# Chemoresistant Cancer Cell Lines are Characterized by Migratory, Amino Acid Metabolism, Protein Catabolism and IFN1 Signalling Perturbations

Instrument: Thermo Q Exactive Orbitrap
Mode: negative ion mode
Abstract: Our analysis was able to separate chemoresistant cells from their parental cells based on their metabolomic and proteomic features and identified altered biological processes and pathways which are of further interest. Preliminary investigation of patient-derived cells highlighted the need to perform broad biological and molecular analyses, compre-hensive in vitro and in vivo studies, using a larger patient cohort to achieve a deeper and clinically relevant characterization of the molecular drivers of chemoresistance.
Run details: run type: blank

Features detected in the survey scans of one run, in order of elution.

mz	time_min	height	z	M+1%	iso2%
311.736	4.46	1.4e5	-	-	-
549.271	4.46	1.4e5	-	-	-
116.905	4.46	1.1e5	-	-	-
186.905	4.47	7.4e5	-	-	-
205.848	4.47	4.2e5	-	-	-
296.797	4.47	2.8e5	-	-	-
485.591	4.47	2.4e5	-	-	-
294.179	4.47	1.7e5	-	-	-
225.149	4.47	1.5e5	-	-	-
284.830	4.49	1.9e5	-	-	-
224.802	4.50	1.9e5	-	-	-
411.692	4.50	1.2e5	-	-	-
117.075	4.50	1.1e5	-	-	-
143.919	4.52	6.5e5	-	-	-
281.249	4.52	1.9e5	-	-	-
285.764	4.52	1.5e5	-	-	-
322.758	4.52	1.5e5	-	-	-
203.814	4.53	4.2e5	-	-	-
230.853	4.53	4.0e5	-	-	-
205.816	4.53	3.7e5	-	-	-
256.800	4.53	3.5e5	-	-	-
189.837	4.53	1.8e5	-	-	-
232.851	4.55	3.6e5	-	-	-
292.733	4.55	3.2e5	-	-	-
221.154	4.55	1.4e5	-	-	-
282.832	4.56	2.2e5	-	-	-
303.730	4.59	9.0e5	-	-	-
392.663	4.59	4.6e5	-	-	-
258.798	4.59	4.4e5	-	-	-
248.819	4.59	2.7e5	-	-	-
309.173	4.59	2.3e5	-	-	-
481.596	4.59	2.2e5	-	-	-
188.829	4.59	1.8e5	-	-	-
186.831	4.59	1.8e5	-	-	-
214.859	4.59	1.5e5	-	-	-
90.028	4.59	1.4e5	-	-	-
324.770	4.61	2.5e5	-	-	-
549.270	4.61	1.8e5	-	-	-
253.217	4.62	1.2e5	-	-	-
304.794	4.62	1.2e5	-	-	-
260.796	4.64	2.1e5	-	-	-
222.804	4.64	1.6e5	-	-	-
135.971	4.64	1.2e5	-	-	-
294.820	4.65	3.0e5	-	-	-
205.806	4.65	2.8e5	-	-	-
203.808	4.65	2.4e5	-	-	-
294.719	4.65	2.4e5	-	-	-
207.863	4.65	2.0e5	-	-	-
471.633	4.65	1.5e5	-	-	-
115.076	4.67	6.8e5	-	-	-
294.730	4.67	4.5e5	-	-	-
205.793	4.67	4.4e5	-	-	-
394.660	4.67	4.4e5	-	-	-
203.814	4.67	4.1e5	-	-	-
250.817	4.67	3.2e5	-	-	-
307.726	4.67	3.0e5	-	-	-
119.951	4.67	3.0e5	-	-	-
483.594	4.67	2.7e5	-	-	-
169.873	4.67	2.2e5	-	-	-
296.819	4.67	1.8e5	-	-	-
105.932	4.67	1.7e5	-	-	-
252.815	4.67	1.5e5	-	-	-
189.113	4.67	1.4e5	-	-	-
195.872	4.67	1.2e5	-	-	-
121.950	4.67	1.2e5	-	-	-
412.626	4.68	2.6e5	-	-	-
390.665	4.68	2.0e5	-	-	-
569.554	4.68	1.5e5	-	-	-
159.066	4.68	1.2e5	-	-	-
159.030	4.68	1.2e5	-	-	-
135.045	4.70	1.5e5	-	-	-
173.045	4.72	1.9e5	-	-	-
453.334	4.72	1.4e5	-	-	-
205.799	4.73	3.2e5	-	-	-
294.709	4.73	2.7e5	-	-	-
186.871	4.73	2.4e5	-	-	-
205.858	4.73	2.3e5	-	-	-
328.665	4.73	2.2e5	-	-	-
294.810	4.73	1.7e5	-	-	-
454.664	4.75	1.8e5	-	-	-
530.453	4.75	1.7e5	-	-	-
413.690	4.75	1.4e5	-	-	-
177.092	4.76	1.7e5	-	-	-
311.735	4.76	1.3e5	-	-	-
203.802	4.78	3.1e5	-	-	-
294.829	4.78	3.0e5	-	-	-
528.457	4.78	2.1e5	-	-	-
292.831	4.78	1.4e5	-	-	-
564.562	4.78	1.4e5	-	-	-
288.156	4.79	2.2e5	-	-	-
298.190	4.79	2.1e5	-	-	-
87.009	4.81	1.3e5	-	-	-
320.720	4.81	1.3e5	-	-	-
456.662	4.82	1.5e5	-	-	-
304.794	4.82	1.5e5	-	-	-
241.817	4.84	2.7e5	-	-	-
310.697	4.84	1.9e5	-	-	-
169.873	4.84	1.7e5	-	-	-
117.075	4.84	1.4e5	-	-	-
292.010	4.84	1.3e5	-	-	-
112.985	4.85	6.4e5	-	-	-
205.794	4.85	3.2e5	-	-	-
239.819	4.85	2.6e5	-	-	-
369.727	4.85	2.0e5	-	-	-
404.663	4.85	1.7e5	-	-	-
139.917	4.85	1.1e5	-	-	-
396.658	4.87	3.1e5	-	-	-
322.758	4.87	1.8e5	-	-	-
410.629	4.87	1.7e5	-	-	-
225.149	4.87	1.7e5	-	-	-
116.894	4.87	1.5e5	-	-	-
569.553	4.87	1.4e5	-	-	-
378.729	4.87	1.3e5	-	-	-
250.036	4.87	1.3e5	-	-	-
319.760	4.87	1.1e5	-	-	-
471.634	4.88	1.8e5	-	-	-
310.751	4.88	1.6e5	-	-	-
122.967	4.88	1.5e5	-	-	-
281.248	4.88	1.5e5	-	-	-
396.693	4.88	1.2e5	-	-	-
739.429	4.90	2.1e5	-	-	-
284.804	4.90	1.8e5	-	-	-
394.721	4.90	1.5e5	-	-	-
743.424	4.90	1.5e5	-	-	-
294.792	4.91	1.9e5	-	-	-
549.271	4.93	1.6e5	-	-	-
183.139	4.93	1.6e5	-	-	-
294.819	4.94	2.3e5	-	-	-
203.797	4.94	1.9e5	-	-	-
269.248	4.94	1.5e5	-	-	-
131.035	4.94	1.4e5	-	-	-
310.794	4.94	1.4e5	-	-	-
221.154	4.96	1.3e5	-	-	-
92.067	4.96	1.1e5	-	-	-
130.092	4.97	1.3e5	-	-	-
157.087	4.97	1.2e5	-	-	-
241.144	4.99	3.8e5	-	-	-
121.931	4.99	2.1e5	-	-	-
215.835	4.99	1.2e5	-	-	-
227.166	5.02	1.5e5	-	-	-
188.870	5.03	1.8e5	-	-	-
309.173	5.03	1.3e5	-	-	-
203.860	5.05	2.0e5	-	-	-
143.071	5.05	1.6e5	-	-	-
456.662	5.06	2.1e5	-	-	-
207.864	5.08	2.1e5	-	-	-
474.663	5.08	1.5e5	-	-	-
225.149	5.08	1.5e5	-	-	-
281.248	5.08	1.5e5	-	-	-
205.800	5.09	2.9e5	-	-	-
294.710	5.09	2.2e5	-	-	-
485.590	5.09	2.1e5	-	-	-
223.810	5.09	1.6e5	-	-	-
204.898	5.09	1.5e5	-	-	-
203.819	5.11	3.0e5	-	-	-
316.692	5.11	2.4e5	-	-	-
135.045	5.12	2.0e5	-	-	-
292.010	5.12	1.9e5	-	-	-
471.634	5.14	1.9e5	-	-	-
103.999	5.14	1.6e5	-	-	-
739.430	5.14	1.3e5	-	-	-
101.061	5.15	1.8e5	-	-	-
212.790	5.15	1.6e5	-	-	-
260.796	5.15	1.6e5	-	-	-
461.665	5.15	1.4e5	-	-	-
239.140	5.15	1.4e5	-	-	-
328.664	5.17	2.1e5	-	-	-
310.698	5.17	1.9e5	-	-	-
532.451	5.17	1.7e5	-	-	-
91.040	5.17	1.1e5	-	-	-
198.954	5.19	1.9e5	-	-	-
235.170	5.19	1.9e5	-	-	-
117.019	5.19	1.8e5	-	-	-
304.794	5.19	1.1e5	-	-	-
225.172	5.20	1.4e5	-	-	-
205.848	5.22	4.1e5	-	-	-
205.806	5.22	3.1e5	-	-	-
203.808	5.22	2.9e5	-	-	-
222.803	5.22	1.7e5	-	-	-
390.666	5.22	1.7e5	-	-	-
173.045	5.22	1.6e5	-	-	-
87.009	5.22	1.2e5	-	-	-
454.664	5.23	2.0e5	-	-	-
294.792	5.23	1.9e5	-	-	-
221.789	5.23	1.8e5	-	-	-
302.796	5.23	1.5e5	-	-	-
402.666	5.23	1.4e5	-	-	-
414.624	5.23	1.3e5	-	-	-
213.838	5.23	1.2e5	-	-	-
250.036	5.25	1.7e5	-	-	-
294.179	5.26	1.9e5	-	-	-
131.035	5.26	1.6e5	-	-	-
186.831	5.26	1.1e5	-	-	-
410.628	5.28	1.9e5	-	-	-
164.071	5.28	1.6e5	-	-	-
116.893	5.28	1.4e5	-	-	-
530.454	5.29	1.9e5	-	-	-
743.425	5.29	1.8e5	-	-	-
123.897	5.29	1.6e5	-	-	-
483.626	5.32	1.5e5	-	-	-
